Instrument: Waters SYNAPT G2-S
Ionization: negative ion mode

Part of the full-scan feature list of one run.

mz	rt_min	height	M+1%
487.289	6.95	8.2e2	-
323.185	6.95	7.6e2	-
225.069	6.95	7.1e2	-
417.248	6.95	6.2e2	-
399.201	6.95	5.7e2	-
348.184	7.03	2.1e3	-
501.268	7.03	1.8e3	-
341.195	7.03	1.7e3	-
343.174	7.03	1.6e3	-
509.201	7.03	1.6e3	-
503.283	7.03	1.2e3	-
505.301	7.03	9.0e2	-
531.149	7.03	8.7e2	-
507.182	7.03	6.8e2	-
439.231	7.03	5.9e2	-
539.284	7.09	2.4e3	34
499.253	7.09	1.3e3	-
287.185	7.09	1.0e3	-
399.184	7.09	9.4e2	-
443.262	7.09	7.8e2	-
543.280	7.09	7.0e2	-
263.127	7.18	1.2e3	-
195.138	7.18	7.6e2	-
431.262	7.18	6.7e2	-
393.227	7.18	5.9e2	-
357.189	7.18	5.0e2	-
337.202	7.18	4.3e2	-
304.158	7.23	2.0e3	-
433.243	7.23	1.3e3	-
309.206	7.23	8.6e2	-
441.247	7.23	8.4e2	-
419.264	7.23	8.1e2	-
531.317	7.23	5.5e2	-
403.233	7.23	4.4e2	-
503.320	7.29	1.7e3	-
457.242	7.29	1.6e3	-
481.279	7.29	1.1e3	-
351.163	7.29	1.1e3	-
513.304	7.29	6.6e2	-
447.256	7.37	1.5e3	-
491.320	7.37	1.4e3	-
427.215	7.37	1.4e3	-
225.061	7.37	1.3e3	-
609.360	7.37	1.3e3	-
277.143	7.37	1.2e3	-
459.258	7.37	1.1e3	-
340.212	7.37	1.0e3	-
469.279	7.37	9.6e2	-
501.304	7.37	9.6e2	-
269.176	7.37	8.2e2	-
307.155	7.37	8.1e2	-
130.967	7.37	8.0e2	-
457.280	7.37	7.2e2	-
339.218	7.37	5.2e2	-
239.084	7.37	4.8e2	-
433.279	7.43	9.6e2	-
291.159	7.43	8.5e2	-
281.175	7.43	7.8e2	-
489.210	7.43	6.3e2	-
483.294	7.43	6.1e2	-
377.233	7.43	5.6e2	-
239.903	7.43	4.9e2	-
242.944	7.43	2.9e2	-
335.186	7.51	1.9e3	-
301.201	7.51	1.8e3	-
479.264	7.51	1.2e3	-
537.266	7.51	5.4e2	-
494.246	7.51	5.0e2	-
391.179	7.51	2.2e2	-
593.368	7.57	1.1e3	-
351.182	7.57	7.8e2	-
279.160	7.57	7.2e2	-
461.273	7.57	5.6e2	-
283.190	7.57	2.5e2	-
473.273	7.65	2.3e3	-
465.207	7.65	2.2e3	-
373.185	7.65	2.0e3	-
425.254	7.65	9.9e2	-
442.258	7.65	8.0e2	-
551.306	7.65	7.2e2	-
211.170	7.65	5.5e2	-
595.383	7.65	4.2e2	-
361.165	7.65	3.6e2	-
212.002	7.65	3.5e2	-
455.265	7.71	2.3e3	-
409.185	7.71	2.0e3	30
279.614	7.71	2.0e3	39
257.175	7.71	1.5e3	-
341.197	7.71	1.2e3	-
347.208	7.71	1.2e3	-
289.617	7.71	8.8e2	-
459.294	7.71	6.7e2	-
472.296	7.71	4.2e2	-
359.206	7.77	1.7e3	-
223.170	7.77	1.6e3	-
425.217	7.77	1.3e3	-
473.311	7.77	5.3e2	-
485.311	7.77	4.4e2	-
183.011	7.77	4.2e2	-
265.180	7.77	3.2e2	-
